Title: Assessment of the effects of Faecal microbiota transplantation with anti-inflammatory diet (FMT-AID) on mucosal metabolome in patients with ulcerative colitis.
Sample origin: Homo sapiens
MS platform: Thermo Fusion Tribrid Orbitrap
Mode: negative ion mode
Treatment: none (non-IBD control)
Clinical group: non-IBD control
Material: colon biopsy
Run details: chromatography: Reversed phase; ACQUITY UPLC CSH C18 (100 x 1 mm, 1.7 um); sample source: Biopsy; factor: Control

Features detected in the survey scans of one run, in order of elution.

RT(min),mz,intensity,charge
5.49,356.0488,2.0e4,-
5.49,249.0887,1.8e4,-
5.49,356.1839,1.8e4,-
5.52,272.1624,1.3e5,1
5.52,278.1153,6.1e4,-
5.52,387.1898,6.0e4,-
5.52,583.3620,3.9e4,-
5.52,258.1466,2.6e4,-
5.52,450.0902,2.3e4,-
5.52,335.1583,2.3e4,-
5.52,308.1391,2.0e4,-
5.52,265.1200,1.8e4,-
5.52,273.1100,1.7e4,-
5.54,382.1017,2.6e5,1
5.54,298.1416,1.1e5,-
5.54,299.0530,4.5e4,-
5.54,272.0340,2.5e4,-
5.54,633.0890,2.5e4,-
5.54,313.0430,2.2e4,-
5.54,548.2592,2.2e4,-
5.54,464.2165,2.2e4,-
5.54,174.0022,2.1e4,-
5.54,318.1679,2.1e4,-
5.57,145.9309,2.3e5,-
5.57,456.2116,9.4e4,-
5.57,273.0024,9.1e4,-
5.57,326.0479,7.2e4,-
5.57,171.9471,5.6e4,-
5.57,559.2753,4.7e4,-
5.57,325.1085,3.6e4,-
5.57,513.3423,3.3e4,-
5.57,238.0727,3.2e4,-
5.57,641.2746,2.1e4,-
5.57,547.3173,2.0e4,-
5.57,336.1211,1.8e4,-
5.60,142.0663,1.9e5,1
5.60,245.1301,1.7e5,-
5.60,295.1283,1.0e5,-
5.60,416.2165,8.1e4,-
5.60,803.3281,6.1e4,-
5.60,328.1888,4.7e4,-
5.60,381.2156,3.3e4,-
5.60,308.1260,3.3e4,-
5.60,307.0766,3.2e4,-
5.60,293.0610,2.3e4,-
5.60,513.2694,2.3e4,-
5.60,316.0405,2.0e4,-
5.60,565.2646,1.8e4,-
5.63,732.2909,1.8e5,1
5.63,384.1312,1.4e5,-
5.63,345.0537,7.6e4,-
5.63,199.0880,7.5e4,-
5.63,393.1429,7.1e4,-
5.63,400.1990,5.8e4,-
5.63,293.1152,5.0e4,-
5.63,572.2705,3.5e4,-
5.63,754.2728,2.8e4,-
5.63,363.1162,1.7e4,-
5.66,232.9628,1.5e5,-
5.66,497.1907,1.5e5,1
5.66,291.0454,1.2e5,1
5.66,306.0775,1.1e5,-
5.66,481.1416,9.6e4,1
5.66,511.1523,4.5e4,-
5.66,302.1730,3.0e4,-
5.66,412.2216,1.9e4,-
5.69,349.1206,2.8e5,1
5.69,351.1362,1.3e5,-
5.69,330.1681,9.6e4,1
5.69,397.1419,8.4e4,-
5.69,302.1367,8.0e4,-
5.69,465.6818,4.5e4,-
5.69,236.0569,4.5e4,-
5.69,279.0994,3.8e4,-
5.69,366.1318,3.4e4,-
5.69,374.1582,2.6e4,-
5.72,236.0934,1.7e5,-
5.72,176.0356,1.4e5,-
5.72,227.1043,6.7e4,-
5.72,175.0641,6.4e4,-
5.72,544.2280,5.8e4,-
5.72,190.0559,5.1e4,-
5.72,365.1155,2.8e4,-
5.72,127.0402,2.7e4,-
5.72,442.2322,2.6e4,-
5.72,191.0483,2.2e4,-
5.72,388.1739,2.2e4,-
5.72,373.2106,2.0e4,-
5.72,587.3070,1.7e4,-
5.75,249.0388,1.6e5,-
5.75,456.1769,1.1e5,-
5.75,251.1143,8.0e4,-
5.75,197.0588,3.1e4,-
5.75,163.0403,3.1e4,-
5.75,259.0765,2.9e4,-
5.75,430.2321,2.9e4,-
5.75,470.2273,2.2e4,-
5.78,208.0619,9.4e4,-
5.78,261.1252,7.1e4,-
5.78,529.2647,6.9e4,1
5.78,673.0816,6.0e4,-
5.78,428.2893,4.4e4,-
5.78,352.1050,3.5e4,-
5.78,229.1563,3.5e4,-
5.78,143.0351,2.2e4,-
5.78,213.0773,2.2e4,-
5.78,341.1841,2.1e4,-
5.78,312.1939,2.1e4,-
5.78,461.1906,2.1e4,-
5.78,161.0821,1.7e4,-
5.81,360.1789,5.4e4,-
5.81,431.1798,3.0e4,-
5.81,518.2120,1.7e4,-
5.83,322.1418,1.2e5,1
5.83,174.0199,1.2e5,-
5.83,192.0301,8.5e4,-
5.83,284.1624,7.4e4,-
5.83,275.0329,6.3e4,-
5.83,326.0308,2.6e4,-
5.86,258.0424,2.4e5,1
5.86,220.0620,1.7e5,-
5.86,188.0360,1.3e5,1
5.86,219.0514,6.7e4,-
5.86,142.0511,6.6e4,-
5.86,289.9804,5.0e4,-
5.86,716.2959,4.6e4,-
5.86,148.0439,4.4e4,-
5.86,586.2861,3.9e4,-
5.86,248.0136,3.9e4,-
5.86,319.0979,3.3e4,-
5.86,190.0613,2.2e4,-
5.86,334.9775,2.1e4,-
5.86,318.9834,2.1e4,-
5.86,474.2584,1.9e4,-
5.86,272.9777,1.9e4,-
5.86,758.2391,1.8e4,-
5.89,190.0466,1.7e5,-
5.89,190.0450,6.1e4,-
5.89,281.1126,6.0e4,-
5.89,457.5871,3.3e4,2
5.89,118.9327,1.9e4,-
5.89,222.9506,1.8e4,-
5.89,525.3171,1.8e4,-
5.92,147.0327,2.3e5,1
5.92,146.0249,1.5e5,-
5.92,304.0448,9.6e4,-
5.92,322.0034,8.7e4,-
5.92,380.1476,3.7e4,-
5.92,172.0406,3.6e4,-
5.92,443.2163,2.2e4,-
5.92,584.3801,1.9e4,-
5.92,287.9501,1.8e4,-
5.92,445.1955,1.8e4,-
5.95,158.0825,1.6e5,-
5.95,582.1931,1.5e5,-
5.95,190.0568,1.2e5,-
5.95,635.4147,9.2e4,1
5.95,190.0582,8.7e4,-
5.95,403.2211,8.3e4,-
5.95,417.0872,7.6e4,-
5.95,191.0489,5.8e4,-
5.95,144.0456,4.9e4,-
5.95,222.0775,4.5e4,-
5.95,224.0569,4.4e4,-
5.95,307.9878,3.9e4,-
5.95,248.0102,3.6e4,-
5.95,624.2654,2.7e4,-
5.95,190.0429,2.5e4,-
5.95,496.2430,2.4e4,-
5.95,288.0283,2.4e4,-
5.95,337.9825,2.1e4,-
5.95,234.0585,2.1e4,-
5.95,250.0106,2.0e4,-
5.95,221.0653,1.8e4,-
5.98,706.2880,9.7e4,-
5.98,159.0328,9.0e4,-
5.98,335.9822,8.3e4,-
5.98,326.0266,7.8e4,-
5.98,234.0413,7.0e4,-
5.98,267.0266,5.4e4,-
5.98,174.0563,4.1e4,-
5.98,758.3838,2.9e4,-
5.98,162.0562,2.5e4,-
5.98,508.1193,2.4e4,-
5.98,260.1047,2.3e4,-
6.01,656.3650,1.1e5,1
6.01,681.2875,7.9e4,1
6.01,503.2014,6.6e4,-
6.01,344.1839,3.4e4,-
6.01,178.0512,2.1e4,-
6.01,459.2112,1.7e4,-
6.04,342.1681,8.9e4,-
6.04,334.0877,5.4e4,-
6.04,283.0580,4.3e4,-
6.04,711.3587,3.2e4,2
6.04,394.1396,2.4e4,-
6.04,324.1938,2.2e4,-
6.04,743.3972,1.9e4,-
6.04,653.1044,1.7e4,-
6.07,350.1368,1.4e5,-
6.07,706.8708,6.5e4,2
6.07,472.2428,4.7e4,1
6.07,402.1796,3.3e4,-
6.07,279.0994,3.1e4,-
6.07,541.3011,2.3e4,-
6.07,429.2368,2.2e4,-
6.07,458.2272,2.1e4,-
6.10,484.2041,1.0e5,1
6.10,452.1933,9.6e4,1
6.10,355.1998,3.6e4,-
6.10,763.8924,2.7e4,-
6.10,516.1421,2.7e4,-
6.10,446.1350,2.4e4,-
6.13,410.1582,2.5e5,1
6.13,128.0354,1.6e5,-
6.13,356.1838,7.1e4,-
6.13,479.2123,5.1e4,-
6.16,138.0560,2.7e5,-
6.16,93.0346,1.7e5,-
6.16,754.8872,5.7e4,2
6.16,265.9531,5.7e4,-
6.16,182.0461,5.0e4,-
6.16,215.0829,4.8e4,-
6.16,427.2211,2.1e4,-
6.16,457.2319,1.9e4,-
6.16,628.2969,1.8e4,-
6.16,527.2852,1.8e4,-
6.19,588.1118,8.3e4,-
6.19,549.0895,6.2e4,1
6.19,438.0757,5.1e4,2
6.19,529.2644,3.2e4,-
6.19,385.2104,3.0e4,-
6.19,320.0525,2.3e4,-
6.19,990.9839,2.3e4,2
6.21,573.2333,1.0e5,-
6.21,293.1515,3.5e4,-
6.21,394.1631,3.2e4,-
6.21,336.1211,3.1e4,-
6.21,613.3337,2.3e4,-
6.21,304.5267,2.2e4,-
6.21,318.1466,2.0e4,-
6.21,578.2598,1.9e4,-
6.21,351.8910,1.9e4,-
6.24,276.0884,1.5e5,-
6.24,701.3864,3.8e4,-
6.24,387.2260,3.7e4,-
6.24,623.2723,2.9e4,-
6.24,426.0234,2.3e4,-
6.24,373.1739,2.0e4,-
6.24,525.2695,1.7e4,-
6.27,289.0658,1.5e5,-
6.27,197.8081,3.6e4,-
6.27,314.1730,2.8e4,-
6.27,344.2199,2.0e4,-
6.27,289.8862,1.9e4,-
6.27,411.1210,1.7e4,-
6.27,199.8052,1.7e4,-
6.30,277.1233,2.2e5,-
6.30,340.1192,1.5e5,-
6.30,313.1002,1.2e5,-
6.30,606.0763,8.4e4,-
6.30,665.8313,6.6e4,2
6.30,428.2162,4.8e4,-
6.30,320.8871,2.8e4,-
6.30,93.0079,2.4e4,-
6.30,635.2821,2.3e4,-
6.30,328.1522,2.1e4,-
6.30,299.0738,2.1e4,-
6.30,275.9067,1.9e4,-
6.30,500.3105,1.8e4,-
6.30,411.2260,1.8e4,-
6.30,357.0537,1.7e4,-
6.33,295.1405,1.1e5,-
6.33,138.9802,8.7e4,-
6.33,413.2053,7.4e4,-
6.33,184.9161,3.8e4,-
6.33,369.2152,2.7e4,-
6.33,401.2053,2.3e4,-
6.33,279.0992,2.0e4,-
6.33,246.8869,1.9e4,-
6.36,392.1209,2.2e5,-
6.36,763.3588,1.1e5,2
6.36,206.9679,4.7e4,-
6.36,191.9464,4.2e4,-
6.36,410.0481,2.9e4,-
6.36,232.9150,1.7e4,-
6.39,381.2153,3.6e4,-
6.39,658.7911,3.3e4,2
6.39,628.0720,2.9e4,-
6.39,91.0050,2.9e4,-
6.39,284.1622,2.5e4,-
6.39,143.0714,2.2e4,-
6.39,252.9169,2.0e4,-
6.39,357.2153,1.9e4,-
6.42,283.9033,1.4e5,-
6.42,565.0495,7.9e4,1
6.42,314.2093,5.1e4,-
6.42,395.1253,4.8e4,-
6.42,497.2743,3.1e4,-
6.42,414.2150,2.5e4,-
6.42,201.0771,2.0e4,-
6.45,411.1280,8.7e4,-
6.45,164.9274,8.1e4,-
6.45,326.9041,7.3e4,-
6.45,544.2750,6.5e4,1
6.45,303.9142,5.6e4,-
6.45,559.2749,3.7e4,-
6.45,616.2966,3.7e4,-
6.45,263.0097,2.7e4,-
6.45,554.2483,2.3e4,-
6.45,201.9064,2.3e4,-
6.45,627.3126,2.2e4,-
6.45,193.9521,2.0e4,-
6.45,174.8873,1.9e4,-
6.48,288.0530,4.6e4,-
6.48,310.9317,4.4e4,-
6.48,290.0683,2.6e4,-
6.48,172.0980,2.0e4,-
6.48,203.0927,2.0e4,-
6.50,315.0969,1.2e5,-
6.50,319.9906,2.0e4,-
6.50,220.0255,1.7e4,-
6.53,388.0661,2.0e5,-
6.53,231.9320,1.7e5,-
6.53,180.9732,9.9e4,-
6.53,318.1465,6.5e4,1
6.53,601.2969,6.1e4,1
6.53,393.1243,3.8e4,-
6.53,219.9518,3.4e4,-
6.53,307.8911,3.3e4,-
6.53,299.9198,3.1e4,-
6.53,521.2379,2.7e4,-
6.53,460.1085,2.1e4,-
6.53,516.2113,1.9e4,-
6.56,298.0704,2.4e5,-
6.56,136.8631,4.6e4,-
6.56,533.2410,1.9e4,-
6.59,872.4872,1.5e5,1
6.59,166.9752,3.9e4,-
6.59,320.0756,3.7e4,-
6.59,401.1511,2.1e4,-
6.62,173.9263,1.7e5,-
6.62,129.9364,1.4e5,-
6.62,286.1777,7.0e4,-
6.62,667.0942,5.2e4,1
6.62,316.1883,5.1e4,-
6.62,363.0995,4.2e4,1
6.62,371.9019,3.9e4,-
6.62,343.1993,3.7e4,-
6.62,426.0952,3.4e4,-
6.65,330.2041,4.6e4,-
6.65,211.0978,3.9e4,-
6.65,442.2318,3.5e4,-
6.65,178.0510,2.1e4,-
6.65,493.1952,1.9e4,-
6.65,732.2904,1.9e4,-
6.68,431.2342,2.6e4,-
6.71,769.8618,1.0e5,2
6.71,776.8588,3.2e4,2
6.71,84.3189,2.6e4,-
6.71,429.2000,2.1e4,-
6.71,383.2308,2.1e4,-
6.71,500.2375,1.8e4,-
6.71,159.9392,1.7e4,-
6.74,300.1934,1.0e5,1
6.74,421.0139,9.7e4,-
6.74,528.2324,8.6e4,1
6.74,410.9851,5.2e4,-
6.74,175.0612,4.6e4,-
6.74,669.7666,3.4e4,2
6.74,72.3109,3.2e4,-
6.74,678.7536,3.1e4,-
6.74,688.7423,2.2e4,-
6.74,785.3268,1.8e4,2
6.74,683.7661,1.8e4,2
6.74,680.7583,1.8e4,-
6.77,818.8925,1.8e5,2
6.77,438.0040,1.5e5,-
6.77,672.7749,8.9e4,2
6.77,72.3103,8.5e4,-
6.77,431.2157,6.9e4,1
6.77,677.2486,5.7e4,2
6.77,72.3660,5.3e4,-
6.77,230.1037,4.7e4,-
6.77,444.2474,4.1e4,-
6.77,387.2258,3.8e4,-
6.77,829.8831,2.9e4,2
6.77,668.7812,2.1e4,-
6.77,363.1891,2.1e4,-
6.77,72.3666,2.1e4,-
6.77,336.1703,1.8e4,-
6.79,472.2423,7.6e4,1
6.79,263.1042,2.5e4,-
6.79,478.2317,2.2e4,-
6.79,484.2425,2.1e4,-
6.79,412.1161,1.9e4,-
6.82,456.2475,1.4e5,1
6.82,406.0319,1.3e5,-
6.82,339.1667,1.2e5,-
6.82,131.0713,1.1e5,-
